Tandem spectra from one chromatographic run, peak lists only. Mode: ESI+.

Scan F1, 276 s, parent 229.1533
70.066 [100]
141.992 [58]
86.960 [35]
40.962 [23]
81.992 [23]
142.002 [23]
79.976 [12]
93.991 [12]
100.980 [12]
116.077 [12]
139.977 [12]
144.015 [12]

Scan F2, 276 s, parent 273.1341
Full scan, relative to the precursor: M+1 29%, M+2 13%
137.074 [100]
94.062 [9]
92.053 [6]
85.024 [3]

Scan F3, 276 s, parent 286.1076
119.075 [100]
240.104 [97]
223.072 [62]
199.079 [47]
118.061 [31]
227.063 [31]
227.077 [31]
240.084 [31]
114.890 [16]
148.048 [16]
167.088 [16]
183.065 [16]
195.082 [16]
199.061 [16]
225.083 [16]
240.119 [16]

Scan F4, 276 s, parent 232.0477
161.080 [100]
85.028 [22]
133.091 [14]
160.076 [14]
146.063 [10]
160.086 [10]
126.039 [7]
187.018 [7]
61.007 [3]
82.994 [3]
98.099 [3]
112.029 [3]
112.997 [3]
118.065 [3]
127.024 [3]
133.047 [3]
138.033 [3]
139.017 [3]

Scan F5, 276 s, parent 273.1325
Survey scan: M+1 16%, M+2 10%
137.071 [100]
94.062 [6]
40.963 [3]
94.068 [3]
232.156 [3]

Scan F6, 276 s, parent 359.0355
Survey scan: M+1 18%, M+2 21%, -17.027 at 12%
86.100 [100]
137.077 [100]
209.978 [100]
223.070 [100]
240.098 [100]
269.070 [100]

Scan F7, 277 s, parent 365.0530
194.018 [100]

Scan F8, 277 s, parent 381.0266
263.076 [100]
210.005 [75]
263.060 [75]
308.089 [75]
194.020 [50]
40.960 [25]
120.080 [25]
189.009 [25]
209.980 [25]
308.072 [25]

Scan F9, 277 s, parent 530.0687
194.022 [100]
530.069 [100]
359.037 [50]

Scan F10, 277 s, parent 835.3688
835.377 [100]
530.091 [5]

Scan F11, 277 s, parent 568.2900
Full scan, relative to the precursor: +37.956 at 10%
568.282 [100]
271.125 [9]
209.999 [8]
225.963 [8]
469.232 [8]
288.158 [6]
288.143 [4]
288.172 [4]
451.206 [4]
508.072 [4]
104.054 [2]
141.101 [2]
169.094 [2]
281.142 [2]
316.160 [2]
381.014 [2]
381.049 [2]
397.030 [2]
417.145 [2]
420.207 [2]
420.238 [2]
423.205 [2]
434.179 [2]
451.224 [2]
469.196 [2]
508.025 [2]
533.224 [2]
550.030 [2]

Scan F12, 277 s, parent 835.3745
835.365 [100]
225.961 [10]
225.978 [7]
226.978 [3]
237.988 [3]
536.071 [3]
568.282 [3]
676.934 [3]
761.952 [3]

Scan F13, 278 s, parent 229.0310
70.065 [100]
81.995 [21]
79.984 [11]
86.953 [11]
100.971 [11]
141.997 [11]
93.993 [5]
115.986 [5]
139.978 [5]
144.020 [5]

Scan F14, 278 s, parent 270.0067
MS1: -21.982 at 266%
81.998 [100]
141.996 [100]
144.020 [100]
187.999 [100]
86.955 [50]
57.068 [25]
71.087 [25]
79.975 [25]
93.998 [25]
98.954 [25]
100.965 [25]
115.975 [25]
124.006 [25]
139.990 [25]
158.152 [25]

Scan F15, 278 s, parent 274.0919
137.067 [100]
138.073 [28]
121.026 [13]
94.062 [8]
60.038 [4]
60.045 [4]
86.062 [4]
102.097 [4]
108.041 [4]
121.032 [4]
125.020 [4]
142.049 [4]
149.042 [4]
151.031 [4]
152.062 [4]
197.050 [4]

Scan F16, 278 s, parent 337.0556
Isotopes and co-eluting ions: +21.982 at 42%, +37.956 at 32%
188.001 [100]
144.017 [65]
141.999 [21]
81.992 [11]
86.955 [11]
115.983 [11]
139.983 [5]
182.076 [5]
244.033 [5]
292.028 [5]

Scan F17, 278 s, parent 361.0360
145.022 [100]
88.023 [50]
116.049 [50]
139.099 [50]
189.005 [50]
200.030 [50]
361.034 [50]

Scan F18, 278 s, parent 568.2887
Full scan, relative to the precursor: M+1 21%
271.128 [100]
209.986 [50]
225.963 [50]
229.094 [50]
237.986 [50]
281.135 [50]
288.138 [50]
469.180 [50]
508.088 [50]

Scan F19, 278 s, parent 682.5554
682.558 [100]
264.265 [76]
502.481 [57]
502.516 [57]
504.508 [38]
264.278 [19]
282.286 [19]
490.480 [19]
502.494 [19]
520.487 [19]

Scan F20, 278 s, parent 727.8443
682.543 [100]

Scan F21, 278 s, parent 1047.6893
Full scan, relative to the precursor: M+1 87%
1047.675 [100]
225.965 [15]

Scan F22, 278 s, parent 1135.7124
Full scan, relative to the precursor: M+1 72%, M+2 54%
1135.725 [100]
844.593 [12]
1047.720 [12]
1117.707 [12]

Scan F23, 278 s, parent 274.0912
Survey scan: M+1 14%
137.071 [100]
94.064 [20]
138.070 [20]
121.026 [15]
85.029 [10]
86.058 [10]
102.088 [10]
44.046 [5]
92.054 [5]
96.045 [5]
120.043 [5]
121.037 [5]
123.039 [5]
125.031 [5]
132.044 [5]
138.058 [5]
151.035 [5]
196.065 [5]
226.062 [5]

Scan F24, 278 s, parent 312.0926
137.067 [100]
70.066 [50]
138.066 [50]

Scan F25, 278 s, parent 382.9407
189.976 [100]
211.989 [100]
221.992 [100]
222.015 [100]

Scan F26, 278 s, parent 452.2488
258.155 [100]
266.153 [100]
303.122 [100]
355.192 [100]
126.049 [50]
239.160 [50]
273.084 [50]
321.089 [50]
355.208 [50]
452.245 [50]

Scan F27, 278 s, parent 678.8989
204.087 [100]
264.267 [45]
274.086 [34]
520.490 [34]
144.061 [23]
186.070 [23]
520.510 [23]
197.036 [11]
214.066 [11]
265.264 [11]
292.114 [11]
502.484 [11]
520.538 [11]
521.513 [11]
547.019 [11]

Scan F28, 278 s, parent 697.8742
543.331 [100]
688.880 [67]
264.274 [33]
520.487 [33]
552.320 [33]
623.961 [33]
697.871 [33]

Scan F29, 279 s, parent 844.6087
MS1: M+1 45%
844.605 [100]
264.272 [50]
502.494 [25]

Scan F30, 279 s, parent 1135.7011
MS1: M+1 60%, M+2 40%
225.954 [100]
1132.167 [100]
1132.205 [100]

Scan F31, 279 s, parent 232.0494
161.082 [100]
85.030 [17]
133.089 [17]
82.999 [14]
160.083 [14]
61.011 [10]
85.021 [7]
132.083 [7]
146.053 [7]
184.049 [7]
187.029 [7]
105.054 [3]
112.026 [3]
113.004 [3]
118.057 [3]
119.032 [3]
126.031 [3]
127.030 [3]
139.014 [3]
139.037 [3]
146.063 [3]
150.062 [3]
156.018 [3]
160.088 [3]
176.107 [3]

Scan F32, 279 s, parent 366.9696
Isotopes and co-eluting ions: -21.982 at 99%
138.053 [100]
127.057 [50]
144.059 [50]
161.985 [50]
196.011 [50]
206.020 [50]
317.062 [50]
335.066 [50]

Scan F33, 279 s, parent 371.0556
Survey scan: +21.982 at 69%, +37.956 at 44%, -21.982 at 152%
339.021 [100]
339.044 [100]
371.059 [100]
70.066 [75]
101.057 [75]
129.061 [75]
138.061 [75]
150.057 [75]
242.011 [75]
104.051 [50]
111.048 [50]
168.067 [50]
186.064 [50]
209.984 [50]
254.156 [50]
71.089 [25]
101.064 [25]
118.079 [25]
126.048 [25]
133.024 [25]
144.061 [25]
183.150 [25]
189.972 [25]
204.080 [25]
207.979 [25]
242.024 [25]
254.186 [25]
267.006 [25]

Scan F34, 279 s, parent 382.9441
351.046 [100]
162.077 [75]
319.024 [75]
130.051 [50]
189.970 [50]
211.993 [50]
221.998 [50]
222.015 [50]
236.025 [50]
319.002 [50]
323.088 [50]
333.032 [50]
342.084 [50]
351.056 [50]
116.064 [25]
145.039 [25]
186.043 [25]
189.979 [25]
209.992 [25]
222.028 [25]
240.019 [25]
254.020 [25]
319.037 [25]
333.050 [25]
351.030 [25]
365.061 [25]

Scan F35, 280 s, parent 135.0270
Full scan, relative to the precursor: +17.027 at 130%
46.976 [100]
73.996 [100]

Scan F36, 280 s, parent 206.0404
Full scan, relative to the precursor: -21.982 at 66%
82.994 [100]
119.067 [100]
45.045 [50]
83.000 [50]
116.063 [50]
118.059 [50]
124.018 [50]
132.078 [50]
143.062 [50]
147.058 [50]
171.064 [50]

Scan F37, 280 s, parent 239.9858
40.963 [100]
180.088 [100]
98.976 [67]
165.067 [67]
168.090 [67]
179.090 [67]
88.019 [33]
119.078 [33]
166.071 [33]
168.079 [33]
222.107 [33]

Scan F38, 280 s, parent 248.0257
141.999 [100]
144.015 [100]
81.993 [67]
86.959 [67]
93.995 [67]
115.986 [67]
81.998 [33]
98.969 [33]
100.971 [33]
113.973 [33]
188.013 [33]
202.064 [33]

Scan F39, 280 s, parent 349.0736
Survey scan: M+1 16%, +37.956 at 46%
124.007 [100]
200.022 [94]
167.999 [38]
121.994 [19]
156.037 [19]
156.030 [13]
96.004 [6]
139.990 [6]
166.161 [6]
187.997 [6]
188.084 [6]
223.040 [6]
269.023 [6]
269.037 [6]
317.035 [6]

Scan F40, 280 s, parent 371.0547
339.021 [100]
138.055 [67]
209.988 [67]
254.163 [67]
311.031 [67]
371.051 [67]
70.072 [33]
73.046 [33]
101.053 [33]
111.039 [33]
129.049 [33]
133.026 [33]
150.050 [33]
150.061 [33]
189.966 [33]
207.985 [33]
227.989 [33]
242.013 [33]
266.999 [33]
293.015 [33]
311.046 [33]
330.013 [33]

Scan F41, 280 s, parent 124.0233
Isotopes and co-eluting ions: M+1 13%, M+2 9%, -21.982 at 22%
42.032 [100]
83.058 [100]
82.996 [50]

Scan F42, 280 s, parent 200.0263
98.973 [100]
54.984 [20]
70.068 [20]
96.007 [20]
121.996 [20]
72.043 [10]
72.077 [10]
96.015 [10]
98.093 [10]
117.942 [10]

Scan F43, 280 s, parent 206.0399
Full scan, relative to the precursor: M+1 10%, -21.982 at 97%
45.043 [100]
124.025 [75]
82.995 [50]
147.065 [50]
74.006 [25]
84.039 [25]
118.077 [25]
120.009 [25]
145.087 [25]
146.053 [25]
148.043 [25]

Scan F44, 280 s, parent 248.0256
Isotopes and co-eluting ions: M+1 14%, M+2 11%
141.995 [100]
81.995 [75]
98.976 [75]
86.957 [50]
144.012 [50]
93.991 [25]
115.984 [25]
137.067 [25]

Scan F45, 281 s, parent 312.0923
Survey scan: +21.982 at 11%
112.894 [100]
177.037 [50]

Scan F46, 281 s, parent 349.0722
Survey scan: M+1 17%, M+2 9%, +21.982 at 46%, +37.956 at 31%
200.024 [100]
124.004 [89]
167.987 [17]
96.015 [11]
140.003 [11]
156.028 [11]
156.035 [11]
168.005 [11]
187.992 [11]
188.007 [11]
139.993 [6]
144.012 [6]
202.026 [6]
331.061 [6]

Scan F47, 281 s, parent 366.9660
206.034 [100]
161.980 [50]
224.040 [50]
335.072 [50]
124.004 [25]
138.051 [25]
174.004 [25]
206.016 [25]
220.039 [25]
222.011 [25]
238.049 [25]
296.146 [25]
303.024 [25]
303.049 [25]
317.062 [25]
334.031 [25]
335.092 [25]

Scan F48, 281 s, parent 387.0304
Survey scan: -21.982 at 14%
206.044 [100]
214.943 [100]

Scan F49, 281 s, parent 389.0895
206.038 [100]
76.991 [4]
174.010 [4]
222.024 [4]

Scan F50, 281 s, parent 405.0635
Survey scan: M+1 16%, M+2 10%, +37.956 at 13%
222.019 [100]
206.034 [19]
206.046 [13]
114.888 [6]
185.143 [6]
244.074 [6]
323.958 [6]

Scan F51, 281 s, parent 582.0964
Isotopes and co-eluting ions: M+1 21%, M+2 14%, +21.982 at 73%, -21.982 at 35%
222.011 [100]
399.043 [100]
237.986 [67]
383.073 [67]
239.995 [33]
389.001 [33]
399.062 [33]
399.074 [33]
401.680 [33]
420.869 [33]
420.907 [33]
546.020 [33]
564.072 [33]

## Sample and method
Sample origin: Homo sapiens
MS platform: ABI Sciex 6600 TripleTOF
Material: Cultured cells
Genotype: circLARP2 knockout
Strain: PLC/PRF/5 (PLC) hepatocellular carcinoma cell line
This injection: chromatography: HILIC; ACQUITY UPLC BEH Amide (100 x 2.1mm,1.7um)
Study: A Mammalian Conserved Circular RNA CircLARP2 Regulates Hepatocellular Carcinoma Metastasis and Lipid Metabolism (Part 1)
